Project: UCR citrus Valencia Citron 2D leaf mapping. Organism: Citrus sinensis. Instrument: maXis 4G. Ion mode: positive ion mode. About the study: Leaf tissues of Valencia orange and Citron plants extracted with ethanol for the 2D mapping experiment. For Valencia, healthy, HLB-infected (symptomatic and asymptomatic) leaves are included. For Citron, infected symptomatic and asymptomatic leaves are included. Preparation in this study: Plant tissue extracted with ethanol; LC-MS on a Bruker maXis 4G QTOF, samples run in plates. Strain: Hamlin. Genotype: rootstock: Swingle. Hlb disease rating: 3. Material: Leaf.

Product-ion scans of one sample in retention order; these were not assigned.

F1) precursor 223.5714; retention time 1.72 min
81.0686 4
83.0507 6
91.0528 7
141.9546 5
142.9833 5
158.9981 9
161.0200 6
169.0438 23
178.0509 10
189.0604 11
192.0412 4
194.0547 7
199.9982 7
203.0597 11
205.1385 4
212.0616 100
213.0626 5
221.0710 47

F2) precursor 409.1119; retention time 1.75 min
144.0092 6
145.0292 9
162.0557 9
174.0550 22
177.0622 7
186.0887 7
193.1268 5
211.1315 6
228.1052 45
229.1013 8
233.0254 7
235.0200 5
246.1124 12
270.1082 5
285.1203 8
365.1262 7
407.1623 11
409.1102 100

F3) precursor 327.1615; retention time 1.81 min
106.0370 13
121.0348 16
123.0458 14
157.0661 19
177.0547 26
183.0709 14
189.0588 12
201.0536 16
203.0390 17
215.0271 13
223.1388 17
239.0697 26
271.0887 14
274.0432 13
297.0680 16
297.1103 19
310.1707 16
327.1624 100

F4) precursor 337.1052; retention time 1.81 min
137.0554 18
158.9937 13
176.0180 12
177.0537 14
188.0157 11
194.0226 20
215.0338 10
227.0553 12
236.0317 9
242.0292 10
266.0481 27
279.0889 12
295.0698 11
297.0813 16
312.9254 13
317.0572 48
335.0663 13
337.1095 100

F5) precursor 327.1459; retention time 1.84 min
119.0869 8
121.0667 8
121.1030 9
123.0447 7
123.1177 22
149.0601 38
159.1187 17
161.1356 10
167.0721 56
168.0752 11
177.1293 8
187.1084 10
205.1238 89
206.1267 14
213.0573 5
223.1333 100
259.0954 8
309.1306 6

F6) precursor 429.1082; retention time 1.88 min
162.0582 44
163.0383 45
175.0442 37
177.0548 41
231.1051 60
249.1160 38
253.1138 47
254.0265 41
271.1194 100
272.1314 40
276.0240 43
297.0983 76
315.1104 84
333.1231 47
342.8816 39
343.0217 39
343.0761 40
427.2157 40

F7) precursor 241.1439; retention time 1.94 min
83.0539 11
97.0285 16
121.0668 29
125.0563 23
126.0642 16
148.0486 10
149.0589 24
159.0459 11
161.0405 12
177.0247 14
177.0593 20
178.9895 11
205.1203 18
220.0650 11
221.0800 12
223.1301 11
230.0587 14
230.0843 100

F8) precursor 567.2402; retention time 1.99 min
133.0548 6
191.1421 9
227.1635 12
259.1172 29
260.1231 10
277.1353 6
284.1065 10
302.1238 19
303.1281 6
337.1052 15
421.1748 7
439.1892 16
461.1649 6
481.1066 7
481.2056 61
482.2074 20
565.1545 7
567.2437 100

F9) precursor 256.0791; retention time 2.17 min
85.0278 20
98.9748 48
119.0870 35
147.1181 47
158.9967 57
163.1127 20
177.0065 44
191.0235 34
195.0194 36
205.0522 25
207.1406 100
219.0145 24
229.0511 42
237.0319 23
237.0805 24
244.0784 21
244.9976 54
256.0808 39

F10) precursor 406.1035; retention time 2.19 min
85.0335 5
125.1027 4
145.0480 6
154.0236 5
189.1255 7
207.1360 5
249.0581 5
261.0543 13
269.0388 5
303.0928 12
305.0177 4
333.0714 11
334.0824 8
344.0226 7
377.0560 9
378.0573 12
395.0634 17
406.1026 100

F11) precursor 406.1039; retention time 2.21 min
85.0264 7
109.0317 7
130.0586 9
139.1146 6
157.1212 12
212.1126 6
219.0206 10
228.0944 6
261.0584 21
303.0836 8
333.0719 11
334.0849 8
344.0186 10
345.0824 7
358.0855 7
377.0500 15
395.0643 7
406.1042 100

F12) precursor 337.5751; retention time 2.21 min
85.0275 13
221.0205 8
237.0291 15
254.0490 15
262.9410 9
265.1301 8
266.0419 34
275.0505 19
284.0717 9
287.0524 8
287.0950 9
297.0815 11
306.0969 9
313.0719 26
317.0597 13
317.2900 9
326.0705 100
327.0606 10

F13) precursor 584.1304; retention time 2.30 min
217.0513 7
283.0611 13
313.0722 33
353.0969 7
387.0423 22
388.0418 8
397.0912 12
405.0499 12
415.0996 6
417.0463 8
433.1176 16
434.1066 6
455.0945 17
467.1026 7
489.0707 12
565.1527 12
566.1507 8
584.1304 100

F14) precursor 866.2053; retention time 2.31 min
127.0435 20
139.1075 17
313.0784 19
314.0706 22
337.0713 17
343.1033 16
379.0828 19
387.0454 19
397.0874 35
398.1004 12
415.1018 21
433.0724 13
433.1156 100
434.1180 20
446.6963 15
565.1602 39
566.1652 37
863.3798 13

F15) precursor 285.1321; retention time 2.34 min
111.1198 7
112.0766 4
113.0585 4
122.0275 4
140.1264 4
149.1360 4
157.1413 6
158.9933 5
181.0487 13
221.0406 4
228.0673 5
229.0831 5
251.1856 4
252.0620 5
257.1166 5
266.0678 5
279.0358 5
285.1308 100

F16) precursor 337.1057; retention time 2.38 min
87.9570 13
133.1039 11
140.9897 11
161.1304 14
177.0115 11
179.0243 13
205.0963 14
215.0719 12
219.0168 21
220.0647 11
237.0278 11
271.0624 13
287.0577 54
312.1258 9
317.0643 27
326.1250 9
335.1385 9
337.1045 100

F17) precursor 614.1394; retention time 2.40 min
85.0279 9
129.0521 8
177.0525 15
287.0564 100
288.0590 15
303.0864 21
304.0937 6
325.0041 5
361.0253 25
362.0245 8
379.0310 14
449.1075 16
460.0909 5
465.1304 5
595.1609 15
596.1672 10
611.2318 5
614.1373 22

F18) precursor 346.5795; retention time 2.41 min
79.0538 8
112.9632 9
129.0437 8
151.0770 12
185.0152 10
185.1247 7
228.1061 10
231.0641 7
237.0284 11
268.9773 8
271.1011 10
287.0568 100
288.0671 10
296.0733 12
322.0938 9
325.0639 8
326.0672 14
335.0707 11

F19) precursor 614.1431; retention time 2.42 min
85.0279 15
129.0561 11
177.0554 12
287.0561 100
303.0504 11
303.0883 52
304.0873 16
343.0148 10
361.0229 29
379.0378 18
449.1083 11
449.1522 9
460.0771 12
595.1682 24
596.1493 10
596.1808 8
611.1952 10
614.1512 17

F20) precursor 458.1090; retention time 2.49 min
177.0526 16
286.0838 13
300.0637 29
311.0578 23
312.0642 13
313.0706 51
314.0760 16
327.0871 23
328.0543 13
339.0888 12
341.0636 16
343.0801 100
353.1024 33
355.0832 12
363.0848 12
367.0865 21
427.1080 26
445.1132 24

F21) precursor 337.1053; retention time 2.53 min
159.0393 4
164.0638 4
169.0743 4
171.0799 4
173.1302 5
177.0539 14
187.0031 6
215.1116 4
245.1011 4
247.0592 6
261.0270 4
293.0811 4
297.0409 4
298.1471 5
299.1267 4
318.0624 4
326.7149 6
337.1052 100

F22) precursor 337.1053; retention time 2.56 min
145.0329 5
145.0863 15
161.0152 8
212.0213 9
244.0690 7
277.0660 7
290.2006 6
306.0677 6
312.9361 6
315.0979 9
320.0863 9
324.0592 6
325.2783 6
326.1198 6
328.0840 10
331.1142 6
335.0718 7
337.1060 100

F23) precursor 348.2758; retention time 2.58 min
147.0452 10
149.0145 11
153.0204 20
154.0798 10
176.9740 11
236.1146 12
273.0743 33
279.6902 12
287.0560 19
292.2340 11
312.2573 13
313.1267 22
319.0793 16
328.0836 39
330.2625 34
331.2679 12
346.2622 11
348.2790 100

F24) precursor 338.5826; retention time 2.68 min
84.9599 10
109.0315 10
160.9775 9
161.0118 8
166.9978 10
177.0560 11
203.0225 11
214.1052 8
237.0252 9
247.9962 8
271.0590 100
272.0700 23
296.0860 16
303.0857 15
309.2917 10
318.0674 23
321.0580 10
327.0740 12

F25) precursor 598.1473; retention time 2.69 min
271.0613 100
272.0655 21
327.0202 6
337.1040 5
345.0313 19
363.0394 22
433.1138 17
471.0648 4
579.1724 12
580.1817 5
598.1480 15

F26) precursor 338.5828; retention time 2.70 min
98.9742 9
142.0578 15
152.0093 10
157.0935 11
183.9836 9
206.1057 10
215.0404 10
250.0488 11
256.0847 10
271.0591 100
272.0602 10
291.0345 11
296.8875 9
309.0042 10
317.0520 13
318.0473 12
318.0754 15
337.0545 12

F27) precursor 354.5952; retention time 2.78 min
143.0013 8
153.0199 52
177.0558 29
189.0057 11
201.0074 13
213.9830 8
219.0185 15
233.0482 8
237.0305 12
243.0394 8
255.0357 8
262.0571 8
303.0905 40
304.0932 13
305.0052 12
325.0793 20
334.0816 35
343.0866 100

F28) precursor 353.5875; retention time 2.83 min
119.0831 15
129.0524 17
153.0208 15
172.0034 11
177.0550 19
179.0275 15
207.0650 10
229.0855 14
258.0523 23
271.0588 11
275.0523 11
286.0518 28
301.0694 100
302.0876 15
324.0674 29
325.0885 13
333.0732 11
334.0861 13

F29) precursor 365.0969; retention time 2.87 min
149.0172 13
175.0365 15
201.0049 13
219.0174 17
258.0552 30
286.0453 21
287.0554 17
301.0712 100
302.0739 34
303.0861 15
324.0862 26
325.0803 17
333.0776 71
334.0770 21
342.0833 27
343.0895 19
344.0963 14
346.0714 17

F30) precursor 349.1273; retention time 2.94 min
113.1299 3
147.1165 4
176.9957 3
213.0406 3
221.0265 5
245.0441 4
245.1166 23
255.1267 3
303.0449 3
318.0693 3
332.0530 3
333.0622 3
333.1504 3
334.0675 3
340.1043 3
342.2917 4
347.0788 11
349.1266 100

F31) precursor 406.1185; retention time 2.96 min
193.0544 7
250.9413 7
251.0976 6
253.1159 6
269.1090 8
279.0859 11
280.1005 7
297.0658 11
297.1030 100
298.1114 8
302.1041 6
315.1285 5
337.0941 5
364.1366 6
365.0957 5
383.1021 18
388.1205 5
404.2097 8

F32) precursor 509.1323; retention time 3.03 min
127.0380 7
175.0413 27
207.0670 62
208.0678 6
233.0149 9
251.0760 8
269.0328 7
281.0815 11
359.0428 8
377.0593 17
378.0509 9
395.0572 14
436.0933 6
494.1769 30
495.1928 7
503.0984 7
507.2032 6
509.1350 100

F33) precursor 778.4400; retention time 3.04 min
137.0746 5
169.0770 5
177.0673 5
185.0439 5
299.0923 11
333.0626 5
334.1871 6
347.0905 5
351.1094 5
395.0525 6
494.2689 5
501.1756 6
557.7161 5
775.1324 6
775.1705 7
775.2978 6
775.9545 6
778.4356 100

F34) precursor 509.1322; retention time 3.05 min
159.0959 8
175.0406 11
191.0821 19
207.0665 40
213.1034 6
219.0210 6
251.0719 5
271.1096 9
281.0770 6
307.1313 20
389.1749 9
395.0642 12
433.1622 6
451.1724 13
494.1777 100
495.1803 19
496.1743 5
509.1339 36

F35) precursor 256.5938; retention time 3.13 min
121.1018 50
149.0966 54
150.0648 15
176.9928 16
177.0501 20
203.0230 24
207.1393 15
213.2557 14
215.0727 25
217.0456 22
228.0753 15
229.0476 47
234.9570 19
234.9919 25
236.0800 100
239.0461 16
245.0884 34
249.0753 15

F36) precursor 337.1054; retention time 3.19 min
105.0331 6
124.0756 6
151.1490 8
163.0388 10
165.0000 6
177.0597 9
223.1165 7
247.1205 10
261.0674 10
278.8977 6
292.9025 6
312.9273 12
313.0603 6
313.9247 6
314.9252 6
317.0615 6
330.1354 7
337.1031 100

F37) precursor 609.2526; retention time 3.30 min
119.0507 4
175.0402 17
207.0667 100
208.0693 14
301.0735 6
351.1085 5
369.1177 19
607.1631 6

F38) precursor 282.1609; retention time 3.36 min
90.9766 12
109.1058 11
145.0471 16
149.0855 14
177.1279 17
197.0802 16
210.0851 14
219.0919 11
246.1427 11
248.1351 11
260.1237 19
264.1483 33
271.1341 12
272.1493 19
273.1521 24
277.9007 11
280.1214 17
282.1637 100

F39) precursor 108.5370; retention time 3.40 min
87.0042 26
95.0118 10
97.5090 11
98.4801 10
98.5118 100
105.0165 19

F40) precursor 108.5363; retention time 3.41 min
89.1206 41
96.0106 100
100.0213 66
101.9005 81

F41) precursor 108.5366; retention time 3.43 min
87.0034 10
90.4382 8
97.5118 12
97.5775 4
98.5121 100
104.0330 13

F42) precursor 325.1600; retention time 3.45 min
158.9971 27
161.0079 24
177.0057 25
191.0248 34
194.0726 23
219.0150 44
244.9994 28
245.9973 22
272.1053 23
285.0927 21
297.1148 24
300.1406 74
301.1556 32
306.1426 40
307.0275 23
307.1459 43
315.1483 82
316.1535 100

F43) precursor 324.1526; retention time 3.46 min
81.0691 27
95.0846 37
177.0061 22
191.0242 25
201.0100 27
213.0872 19
239.0911 20
269.1437 24
271.0996 21
281.0807 62
285.1095 22
299.0498 23
299.0942 19
300.1230 36
300.1489 55
306.1477 24
315.1426 100
324.1568 32

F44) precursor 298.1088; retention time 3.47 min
105.0371 30
106.0368 23
165.0510 17
174.0635 73
175.0321 17
176.0383 19
177.0138 17
183.0643 34
187.1733 18
201.9784 20
210.0752 17
231.0797 20
244.0869 25
246.0587 23
246.0863 100
255.0929 73
264.0891 24
298.1050 43

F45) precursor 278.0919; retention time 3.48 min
93.0687 20
98.9745 26
121.0670 29
124.9906 29
133.0642 29
161.0118 37
177.0068 25
179.0219 23
189.0094 24
189.1284 45
203.0272 65
205.0618 34
221.0284 49
226.0680 76
235.0751 100
244.0841 31
269.0840 71
278.0918 64

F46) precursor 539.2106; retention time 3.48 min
167.0310 4
173.0956 4
367.1102 3
393.1467 5
435.1621 10
436.1729 4
453.1728 69
454.1765 14
498.4909 5
507.4944 10
536.2106 4
536.7072 3
539.2108 100

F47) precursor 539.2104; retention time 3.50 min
85.0284 3
143.0669 5
177.0569 10
191.1077 3
205.1203 3
281.0769 3
351.1262 3
367.1057 3
413.1877 3
435.1632 9
436.1631 4
453.1720 66
454.1752 11
498.4956 9
507.4963 13
519.0087 4
536.1931 4
539.2106 100

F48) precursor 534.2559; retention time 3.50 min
121.0652 23
143.0696 65
145.1001 22
159.1204 30
163.1097 27
177.0531 19
187.1118 57
205.1234 58
215.1099 36
233.1175 100
251.1270 82
307.0873 28
320.0739 20
344.0205 23
393.1187 19
395.1764 22
413.1828 91
453.1710 59

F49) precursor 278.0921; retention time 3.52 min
105.0717 30
133.0647 28
161.0134 30
163.0522 22
177.0137 31
179.0228 28
189.1268 31
203.0214 27
204.0665 18
206.0693 21
221.0340 23
226.0723 100
235.0759 54
244.0728 27
249.1530 25
253.9617 19
269.0840 46
278.0920 81

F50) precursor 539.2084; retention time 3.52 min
85.0305 16
167.0700 16
281.0787 25
283.0965 17
384.1111 14
395.4837 14
430.6571 14
435.1707 15
442.4916 16
453.1675 56
454.1719 14
498.4907 43
498.7566 18
507.5010 58
510.0036 26
510.1535 14
519.0042 27
539.2092 100

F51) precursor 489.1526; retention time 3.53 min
121.1027 6
127.0404 7
129.0587 9
227.0564 7
242.0814 100
243.0821 19
259.0980 12
325.1082 10
378.1086 6
407.1216 8
447.6717 6
460.1554 7
464.8758 8
480.1487 61
481.1552 9
485.0327 6
487.2132 8
489.1479 33

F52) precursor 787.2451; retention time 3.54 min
129.0555 11
145.0330 14
153.0226 22
175.0431 13
207.0693 12
235.0959 11
279.0646 16
283.0981 11
311.0903 100
355.0716 14
388.1501 10
479.1317 35
480.1501 13
505.3230 10
555.2237 11
615.2224 16
701.2516 11
785.3160 10

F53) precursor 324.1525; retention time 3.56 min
81.0667 13
177.0086 23
183.0889 16
185.1193 17
209.1295 15
213.0789 15
219.0204 23
237.0290 14
244.9942 14
281.0809 28
285.1169 21
292.1461 27
293.1549 21
300.1439 36
306.1431 20
314.1328 14
315.1463 100
324.1541 15

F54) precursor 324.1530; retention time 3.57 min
123.1167 19
158.9950 13
177.0072 15
191.0256 16
219.0256 14
239.0648 22
243.1224 14
257.1423 22
263.0117 17
281.0775 14
292.1473 17
293.1445 17
300.1429 67
301.1473 14
306.1451 49
314.1346 55
315.1483 100
324.1516 62

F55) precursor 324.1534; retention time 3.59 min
123.1163 29
158.9980 15
177.0074 20
245.0055 14
257.1104 15
281.0801 34
287.1129 14
291.1319 34
292.1469 34
299.0936 16
300.1452 51
302.1527 17
305.1374 27
306.1451 45
314.1361 26
315.1476 100
316.1598 30
324.1494 53

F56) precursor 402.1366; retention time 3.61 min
105.0314 7
226.0655 8
235.0724 16
245.0309 7
268.0804 9
269.0881 100
277.0862 10
278.0924 24
298.0911 25
307.0945 24
316.0983 7
320.1061 15
335.1512 10
341.0757 7
341.1136 7
350.1139 31
351.1148 7
353.1531 9

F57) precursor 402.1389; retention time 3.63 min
105.0328 11
127.0375 9
190.0498 11
219.0169 9
226.0672 16
235.0653 8
247.0793 8
268.0797 14
269.0880 100
278.0930 41
289.0819 7
298.0894 33
307.0874 9
320.0973 18
335.1508 13
347.0634 7
350.1135 48
393.1305 9

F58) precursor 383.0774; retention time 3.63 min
98.9778 10
105.0328 100
106.0362 12
119.0748 9
131.0469 9
147.1191 11
150.0547 12
157.0652 10
178.0602 12
207.0692 9
211.1032 12
273.1231 11
304.0589 9
304.9112 9
311.1632 10
313.1635 10
345.7908 11
381.1348 12

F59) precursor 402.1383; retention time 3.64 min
105.0336 32
109.0999 17
139.1078 17
143.0016 22
153.0518 18
235.0748 24
269.0868 100
285.0234 20
298.0922 22
307.0944 56
314.0846 16
322.1200 19
341.1107 19
350.1155 30
359.0318 22
379.0441 17
379.1665 19
402.1350 24

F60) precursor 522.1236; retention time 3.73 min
231.0538 4
274.0725 100
275.0753 8
395.4878 7
478.1447 4
498.4969 6
507.4976 5
522.1242 54

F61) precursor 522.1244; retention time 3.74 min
154.0428 7
157.0937 7
179.0847 6
231.0567 8
274.0710 100
275.0772 8
287.1741 6
301.0786 7
363.0871 7
449.0884 7
482.1683 7
484.8318 6
489.5019 7
498.4908 15
501.6541 7
507.5017 42
508.0089 9
522.1237 58

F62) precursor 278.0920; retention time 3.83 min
138.0463 11
148.0517 11
159.1184 11
161.1324 10
177.0092 24
189.1321 34
203.0245 11
213.0832 18
226.0677 49
231.0874 20
231.9398 11
235.0386 10
235.0740 100
242.0403 10
244.0773 27
247.0956 17
257.1003 11
269.0941 26

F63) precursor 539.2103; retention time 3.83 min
221.1185 6
281.0751 16
288.0852 11
293.2079 6
393.1493 8
395.4845 11
435.1768 7
451.4941 8
453.1731 95
454.1809 20
489.4892 6
498.4906 19
507.5043 26
508.0082 11
516.5070 16
519.0140 14
521.5059 6
539.2123 100

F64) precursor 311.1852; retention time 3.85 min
107.0512 8
147.0815 8
159.1136 7
188.9817 6
192.0233 9
215.0733 8
232.9361 8
258.0874 14
261.8950 6
266.9264 6
270.0976 7
271.8816 6
274.8970 8
289.1125 10
290.1068 9
291.1147 8
307.1186 7
311.1865 100

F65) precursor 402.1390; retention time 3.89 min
221.0319 22
278.0889 24
289.0837 24
298.0730 37
298.0930 28
299.0992 25
307.0956 34
341.1091 25
347.1378 31
350.1146 100
359.1205 64
361.6881 42
362.6783 27
376.1553 48
376.6804 59
377.1819 59
385.6971 23
402.1383 53

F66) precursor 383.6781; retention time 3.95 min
112.0576 4
130.0672 15
172.0883 4
177.0563 9
281.0465 5
283.0872 4
293.0571 4
309.1259 6
318.1278 4
321.1631 4
326.1814 5
332.0607 4
364.1375 5
369.1683 6
369.8813 5
374.6736 17
379.0670 5
383.6766 100

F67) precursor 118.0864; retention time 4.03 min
115.0570 8
118.0887 100

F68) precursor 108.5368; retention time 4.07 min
77.9866 8
82.9990 9
86.0028 10
87.0038 100
89.0482 12
92.8616 9
96.0089 61
99.0028 9

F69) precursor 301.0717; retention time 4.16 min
107.0473 5
128.0736 6
142.0897 4
188.0947 4
204.0435 4
215.0712 6
229.0222 5
229.0467 4
236.9197 4
258.0549 26
281.0457 6
281.3470 8
286.0494 33
289.0675 6
290.0874 6
295.7478 5
299.0894 5
301.0737 100

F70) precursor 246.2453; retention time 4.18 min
88.0753 2
115.0737 3
131.0513 2
166.0760 2
176.9702 2
177.0526 2
184.0875 2
187.0332 4
189.0533 5
198.9357 3
203.0150 2
207.0390 3
210.0689 3
225.0598 4
228.2374 8
229.0895 2
233.0783 4
246.2434 100

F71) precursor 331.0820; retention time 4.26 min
119.9721 5
149.0602 8
159.0356 5
169.9512 5
189.1329 4
204.0952 5
210.0975 6
245.0459 12
253.1214 5
258.1172 13
267.1238 5
285.9911 7
299.1245 6
307.9015 7
315.2861 5
316.0570 47
319.0744 5
331.0847 100

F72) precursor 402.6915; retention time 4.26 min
82.9021 9
130.0393 8
130.0646 21
151.0411 8
180.0937 7
229.0333 8
231.0608 8
245.0822 11
263.1583 7
267.0782 8
276.0992 8
282.1266 6
316.1661 11
327.0667 8
341.2552 7
364.1047 12
386.8983 8
402.6917 100

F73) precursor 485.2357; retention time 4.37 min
136.1289 9
269.0859 10
271.1250 6
301.0721 8
307.0923 7
317.1278 9
339.1882 8
359.2290 6
368.1736 8
368.8858 7
381.1900 7
399.1947 82
400.2079 20
446.8604 8
455.5084 10
460.0925 6
464.8687 7
485.2331 100

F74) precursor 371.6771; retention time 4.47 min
194.0726 3
214.0899 4
301.1149 4
326.6506 3
327.1624 5
327.6570 5
331.1873 4
336.1674 4
338.0827 3
340.6577 7
341.1672 8
343.0803 4
349.6671 11
350.1712 6
354.8853 3
356.8495 4
362.6669 6
371.6781 100
